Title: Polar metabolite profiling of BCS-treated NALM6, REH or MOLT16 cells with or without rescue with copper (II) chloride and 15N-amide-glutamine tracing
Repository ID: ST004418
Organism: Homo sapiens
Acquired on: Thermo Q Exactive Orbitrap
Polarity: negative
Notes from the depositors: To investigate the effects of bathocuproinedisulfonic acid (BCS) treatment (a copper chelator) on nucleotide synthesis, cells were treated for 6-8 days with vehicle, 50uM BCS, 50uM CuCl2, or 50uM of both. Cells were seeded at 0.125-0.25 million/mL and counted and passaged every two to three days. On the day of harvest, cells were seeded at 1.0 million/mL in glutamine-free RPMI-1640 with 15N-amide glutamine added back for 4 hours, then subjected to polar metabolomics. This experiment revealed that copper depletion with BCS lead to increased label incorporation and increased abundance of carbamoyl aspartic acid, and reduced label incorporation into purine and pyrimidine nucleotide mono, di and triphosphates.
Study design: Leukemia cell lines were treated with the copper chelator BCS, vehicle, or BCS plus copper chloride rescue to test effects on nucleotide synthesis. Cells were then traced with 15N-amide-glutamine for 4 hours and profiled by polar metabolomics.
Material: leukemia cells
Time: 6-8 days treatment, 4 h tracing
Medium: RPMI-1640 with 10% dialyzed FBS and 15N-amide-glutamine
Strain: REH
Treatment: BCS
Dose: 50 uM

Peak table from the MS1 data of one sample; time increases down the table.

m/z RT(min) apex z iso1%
228.997 11.18 1.0e6 - -
392.904 11.18 5.1e5 - -
571.092 11.18 3.8e5 - -
403.992 11.18 3.1e5 - -
424.056 11.18 2.7e5 - -
667.025 11.18 2.7e5 - -
533.093 11.18 2.5e5 - -
380.037 11.18 2.3e5 - -
135.043 11.18 2.2e5 - -
423.261 11.18 2.0e5 - -
325.071 11.20 1.1e6 - -
96.970 11.21 8.3e5 - -
99.009 11.21 7.6e5 - -
308.979 11.21 6.1e5 1 13
480.023 11.21 3.5e5 1 12
266.052 11.21 1.9e5 - -
367.988 11.21 1.8e5 - -
272.001 11.23 9.3e5 1 9
71.014 11.23 3.7e5 - -
135.041 11.23 3.5e5 - -
176.021 11.23 3.1e5 - -
211.002 11.23 2.9e5 - -
303.037 11.23 2.8e5 - -
352.042 11.23 2.1e5 - -
593.074 11.23 1.7e5 - -
380.065 11.25 2.6e5 1 22
261.073 11.25 2.3e5 - -
135.049 11.25 2.2e5 - -
130.016 11.25 1.7e5 - -
349.055 11.25 1.7e5 - -
189.053 11.25 1.6e5 - -
385.093 11.27 2.4e5 - -
543.096 11.27 1.8e5 - -
291.084 11.28 9.6e5 - -
96.970 11.28 9.3e5 - -
310.989 11.28 3.7e5 - -
309.048 11.28 2.5e5 - -
333.058 11.28 1.9e5 - -
576.032 11.28 1.7e5 - -
259.023 11.30 3.9e5 - -
368.009 11.30 5.5e5 - -
129.021 11.33 2.4e6 - -
241.013 11.33 1.6e6 1 10
335.074 11.33 1.1e6 1 18
363.038 11.33 5.1e5 1 16
99.009 11.35 6.5e5 - -
357.971 11.35 5.9e5 - -
143.109 11.35 2.5e5 - -
449.035 11.35 2.0e5 - -
177.005 11.35 1.9e5 - -
135.058 11.35 1.7e5 - -
267.036 11.35 1.6e5 - -
135.027 11.38 8.4e5 - -
317.016 11.38 3.3e5 - -
360.106 11.38 2.7e5 - -
170.011 11.38 1.8e5 - -
128.001 11.40 1.9e6 - -
201.053 11.40 1.3e6 - -
135.027 11.40 7.0e5 - -
200.999 11.40 4.8e5 - -
372.004 11.40 3.1e5 - -
245.042 11.40 1.9e5 - -
362.042 11.40 1.6e5 - -
197.997 11.43 1.7e5 - -
470.061 11.45 1.7e6 1 17
261.949 11.45 1.2e6 - -
341.073 11.45 6.5e5 1 20
468.067 11.45 3.6e5 - -
678.083 11.45 2.8e5 1 35
128.001 11.48 2.2e6 1 6
88.988 11.48 2.1e6 - -
459.002 11.48 4.1e5 - -
154.977 11.48 3.0e5 - -
263.945 11.48 1.7e5 - -
362.998 11.50 2.8e5 - -
232.028 11.50 2.0e5 - -
245.031 11.50 1.7e5 - -
206.032 11.52 1.2e6 - -
391.034 11.52 9.9e5 1 12
303.084 11.52 9.6e5 1 12
257.982 11.52 9.1e5 - -
134.047 11.52 5.5e5 - -
285.073 11.52 4.0e5 1 12
396.971 11.52 2.6e5 - -
390.038 11.52 2.2e5 - -
303.017 11.52 1.7e5 - -
197.978 11.52 1.6e5 - -
421.043 11.55 1.3e6 - -
634.217 11.55 3.8e5 - -
365.018 11.55 2.2e5 - -
368.978 11.55 1.7e5 - -
334.011 11.57 1.6e6 - -
149.011 11.57 7.8e5 - -
403.032 11.57 7.5e5 - -
263.022 11.57 5.2e5 1 8
184.987 11.57 3.8e5 - -
72.993 11.57 3.7e5 - -
246.991 11.57 2.7e5 - -
360.058 11.57 2.3e5 - -
451.074 11.57 2.1e5 - -
168.985 11.57 1.7e5 - -
213.021 11.57 1.6e5 - -
334.023 11.59 4.6e5 - -
359.074 11.60 5.4e5 - -
235.047 11.60 4.2e5 - -
488.052 11.60 3.1e5 1 22
643.118 11.60 2.9e5 1 27
146.019 11.60 2.7e5 - -
350.054 11.60 1.6e5 - -
214.018 11.62 5.9e5 - -
405.032 11.62 4.1e5 - -
316.012 11.62 3.1e5 - -
239.005 11.62 2.6e5 - -
277.057 11.62 2.5e5 - -
426.070 11.62 1.7e5 - -
403.045 11.62 1.7e5 - -
259.023 11.64 3.6e5 - -
135.026 11.65 5.0e5 - -
134.991 11.65 2.5e5 - -
293.051 11.65 2.0e5 - -
332.044 11.65 1.7e5 - -
333.047 11.65 1.7e5 - -
96.970 11.67 7.7e5 - -
197.997 11.67 1.9e5 - -
335.044 11.69 4.5e5 - -
188.021 11.70 9.4e5 - -
337.023 11.70 6.7e5 - -
144.032 11.70 2.6e5 - -
265.057 11.70 2.3e5 - -
343.032 11.70 1.8e5 - -
336.027 11.70 1.7e5 - -
450.090 11.70 1.7e5 1 45
570.108 11.72 2.2e5 1 21
439.035 11.72 6.6e5 1 16
365.036 11.72 2.9e5 1 17
158.011 11.72 2.1e5 - -
197.978 11.72 1.7e5 - -
179.021 11.72 1.7e5 - -
198.987 11.72 1.7e5 - -
417.053 11.74 5.6e5 - -
440.999 11.74 2.5e5 - -
409.044 11.75 5.8e5 1 18
423.059 11.75 5.5e5 - -
237.026 11.75 4.4e5 - -
390.983 11.75 3.6e5 1 20
165.034 11.75 3.4e5 - -
367.051 11.75 2.7e5 1 9
140.982 11.75 1.9e5 - -
353.054 11.75 1.8e5 - -
406.044 11.77 1.4e6 1 13
405.048 11.77 3.4e5 - -
424.055 11.77 1.8e6 1 5
87.009 11.77 1.5e6 - -
267.036 11.77 1.0e6 1 11
312.009 11.77 7.0e5 - -
409.100 11.77 6.6e5 1 25
381.080 11.77 6.0e5 1 17
76.970 11.77 5.2e5 - -
168.982 11.77 4.7e5 - -
381.049 11.77 3.5e5 1 16
279.036 11.77 2.3e5 - -
393.049 11.77 2.3e5 - -
180.540 11.77 1.9e5 - -
612.149 11.77 1.7e5 - -
426.058 11.79 2.5e6 - -
572.123 11.79 4.3e5 - -
100.989 11.80 1.6e6 - -
441.051 11.80 1.2e6 1 16
578.961 11.80 7.5e5 1 32
318.095 11.80 1.9e5 - -
148.035 11.80 1.9e5 - -
285.026 11.82 1.8e5 - -
611.146 11.82 6.5e5 - -
443.014 11.82 4.2e5 - -
348.058 11.82 3.2e5 - -
338.967 11.82 2.4e5 - -
288.977 11.82 2.4e5 - -
419.068 11.82 2.3e5 - -
290.100 11.82 1.9e5 - -
439.022 11.84 2.0e5 - -
245.012 11.85 5.2e5 - -
345.058 11.85 4.8e5 1 14
191.038 11.85 2.3e5 - -
232.016 11.85 1.8e5 - -
98.967 11.85 1.7e5 - -
425.057 11.85 1.7e5 - -
263.022 11.87 8.7e5 - -
304.000 11.87 7.6e5 - -
322.972 11.87 1.1e6 1 7
201.053 11.87 8.8e5 - -
233.012 11.87 8.3e5 1 8
161.028 11.87 5.0e5 - -
305.063 11.89 4.4e5 - -
617.154 11.89 3.8e5 - -
262.026 11.89 2.3e5 - -
128.970 11.90 1.2e6 - -
336.058 11.90 7.3e5 - -
242.032 11.90 6.9e5 - -
235.028 11.90 5.6e5 - -
340.983 11.90 5.1e5 - -
369.061 11.90 4.5e5 - -
89.010 11.90 3.6e5 - -
410.991 11.90 3.0e5 1 20
114.986 11.90 2.0e5 - -
144.947 11.90 1.8e5 - -
234.031 11.90 1.8e5 - -
324.058 11.90 1.6e5 - -
418.960 11.92 4.6e5 1 19
90.993 11.92 8.8e5 - -
88.991 11.92 7.2e5 - -
88.985 11.92 6.5e5 - -
321.008 11.92 6.5e5 1 14
299.917 11.92 6.1e5 1 26
221.939 11.92 4.9e5 - -
273.007 11.92 4.9e5 - -
300.914 11.92 4.3e5 - -
200.954 11.92 4.3e5 - -
154.949 11.92 4.0e5 - -
226.933 11.92 3.4e5 - -
203.984 11.92 2.3e5 - -
173.027 11.92 2.0e5 - -
177.031 11.92 1.9e5 - -
215.057 11.92 1.7e5 - -
89.992 11.95 2.1e6 - -
364.053 11.95 1.5e6 - -
296.027 11.95 1.0e6 1 11
132.997 11.95 8.9e5 - -
204.981 11.95 7.9e5 - -
110.972 11.95 5.8e5 - -
304.013 11.95 4.8e5 1 10
202.943 11.95 4.8e5 - -
292.068 11.95 4.2e5 1 11
88.966 11.95 4.0e5 - -
320.992 11.95 3.7e5 - -
219.063 11.95 3.5e5 - -
263.053 11.95 3.1e5 - -
322.023 11.95 2.7e5 - -
277.018 11.95 2.6e5 - -
149.956 11.95 2.5e5 - -
588.077 11.95 2.3e5 - -
225.539 11.95 1.7e5 - -
290.949 11.97 8.7e5 - -
278.016 11.97 8.7e5 - -
200.967 11.97 7.0e5 - -
132.000 11.97 2.6e5 - -
289.002 11.97 2.4e5 - -
376.895 11.99 2.8e5 1 19
452.084 12.00 4.8e5 - -
319.985 12.00 2.5e5 - -
365.056 12.00 2.2e5 1 26
210.973 12.02 1.5e6 - -
209.977 12.02 4.1e5 - -
270.940 12.02 2.8e5 - -
288.950 12.05 1.2e6 - -
287.954 12.05 2.8e5 - -
203.021 12.05 2.0e5 - -
312.943 12.05 1.6e5 - -
248.078 12.05 1.6e5 - -
308.979 12.07 8.4e5 - -
261.073 12.07 2.1e5 - -
673.156 12.07 5.6e5 1 33
265.021 12.07 3.5e5 - -
247.058 12.07 2.7e5 - -
113.026 12.07 1.7e5 - -
275.019 12.10 2.0e5 - -
390.983 12.12 4.9e5 - -
595.925 12.14 3.0e5 1 28
235.011 12.15 8.9e5 1 10
320.063 12.17 5.4e5 - -
442.018 12.17 2.6e5 - -
392.905 12.17 2.4e5 1 21
197.979 12.17 2.2e5 - -
118.944 12.17 2.1e5 - -
473.070 12.17 1.7e5 - -
96.960 12.20 1.9e6 - -
505.928 12.20 1.7e6 1 27
231.016 12.20 4.2e5 - -
403.993 12.20 4.0e5 - -
482.963 12.22 1.8e6 - -
485.072 12.22 4.4e5 1 18
251.963 12.22 3.8e5 - -
304.983 12.22 1.7e5 - -
252.461 12.22 1.0e6 2 32
186.006 12.22 8.7e5 1 10
504.932 12.22 6.0e5 - -
391.034 12.22 2.5e5 - -
473.975 12.22 2.4e5 - -
272.042 12.22 2.3e5 - -
124.018 12.25 1.7e6 1 7
142.016 12.25 4.5e5 - -
174.042 12.25 2.2e5 - -
316.032 12.25 2.1e5 - -
402.996 12.25 1.7e5 - -
133.016 12.27 1.3e6 - -
125.026 12.27 8.0e5 - -
211.002 12.27 3.8e5 - -
78.959 12.27 3.5e5 - -
216.016 12.30 2.5e6 1 8
129.021 12.30 1.7e6 - -
290.968 12.30 1.4e6 1 6
365.037 12.30 3.5e5 1 21
318.047 12.30 2.7e5 - -
305.063 12.30 2.7e5 1 6
438.034 12.30 1.7e5 - -
259.023 12.32 4.4e5 - -
123.011 12.32 9.3e5 1 8
168.992 12.32 9.1e5 - -
87.009 12.32 7.0e5 - -
244.047 12.32 3.7e5 1 12
415.957 12.32 2.1e5 - -
177.006 12.32 1.7e5 - -
96.970 12.35 1.1e6 - -
678.987 12.35 3.1e5 - -
111.011 12.37 1.6e6 - -
360.972 12.37 7.5e5 1 8
398.956 12.37 1.8e5 - -
163.026 12.40 2.4e6 1 6
101.025 12.40 8.0e5 - -
361.053 12.40 4.0e5 1 16
294.994 12.40 2.3e5 - -
212.990 12.40 2.1e5 - -
137.037 12.40 1.8e5 - -
310.989 12.42 5.6e5 - -
129.021 12.42 1.4e6 - -
289.069 12.42 2.3e5 - -
116.985 12.45 1.0e6 - -
360.070 12.45 3.6e5 1 12
388.967 12.45 2.9e5 - -
87.009 12.47 6.1e5 - -
108.005 12.47 2.7e5 - -
503.947 12.49 1.7e5 - -
481.978 12.50 6.7e5 - -
369.000 12.50 6.2e5 1 11
714.183 12.50 4.8e5 1 31
505.943 12.50 2.1e5 1 41
219.016 12.50 1.7e5 - -
252.468 12.52 3.5e5 - -
477.101 12.52 3.1e5 1 21
201.041 12.52 2.3e5 - -
363.039 12.54 3.5e5 - -
449.059 12.54 2.3e5 1 19
251.969 12.54 2.3e5 - -
122.993 12.55 1.3e6 - -
483.973 12.55 7.6e5 1 10
482.976 12.55 4.7e5 - -
421.064 12.55 3.5e5 1 22
251.471 12.55 2.5e5 - -
274.058 12.55 2.4e5 1 7
333.047 12.55 2.2e5 1 18
76.970 12.57 5.1e5 - -
381.049 12.60 1.2e6 1 16
335.063 12.60 1.1e6 1 14
382.064 12.60 9.0e5 1 15
504.947 12.60 1.6e5 - -
360.058 12.62 4.4e5 - -
337.042 12.62 4.6e5 1 12
380.053 12.62 3.3e5 - -
166.016 12.62 2.4e5 - -
184.026 12.62 2.3e5 - -
156.014 12.62 1.8e5 - -
246.026 12.62 1.7e5 - -
96.970 12.65 6.3e5 - -
247.010 12.65 5.6e5 1 12
304.079 12.65 3.1e5 - -
140.037 12.65 2.8e5 - -
330.047 12.65 2.6e5 - -
185.113 12.65 2.2e5 - -
491.080 12.67 2.3e5 1 24
167.990 12.67 2.0e5 - -
458.903 12.69 3.3e5 1 17
197.978 12.70 1.8e6 - -
129.021 12.70 1.6e6 - -
151.995 12.70 1.2e6 - -
154.986 12.70 3.8e5 - -
125.008 12.70 3.2e5 - -
359.026 12.70 3.2e5 - -
197.959 12.70 2.7e5 - -
154.049 12.70 2.3e5 - -
352.053 12.70 1.9e5 - -
291.037 12.70 1.9e5 - -
164.019 12.70 1.8e5 - -
309.965 12.70 1.7e5 - -
351.058 12.70 1.6e5 - -
390.069 12.72 3.8e5 - -
399.010 12.72 2.0e5 - -
108.005 12.72 1.6e6 1 9
136.996 12.72 1.0e6 - -
135.988 12.72 9.0e5 - -
154.995 12.72 2.2e5 - -
422.088 12.72 2.1e5 - -
116.001 12.72 1.8e5 - -
115.042 12.72 1.6e5 - -
197.997 12.75 2.0e6 - -
219.969 12.75 9.6e5 - -
138.988 12.75 8.4e5 - -
319.031 12.75 7.8e5 - -
168.985 12.75 7.4e5 - -
107.993 12.75 6.6e5 - -
197.916 12.75 6.5e5 - -
98.490 12.75 5.8e5 - -
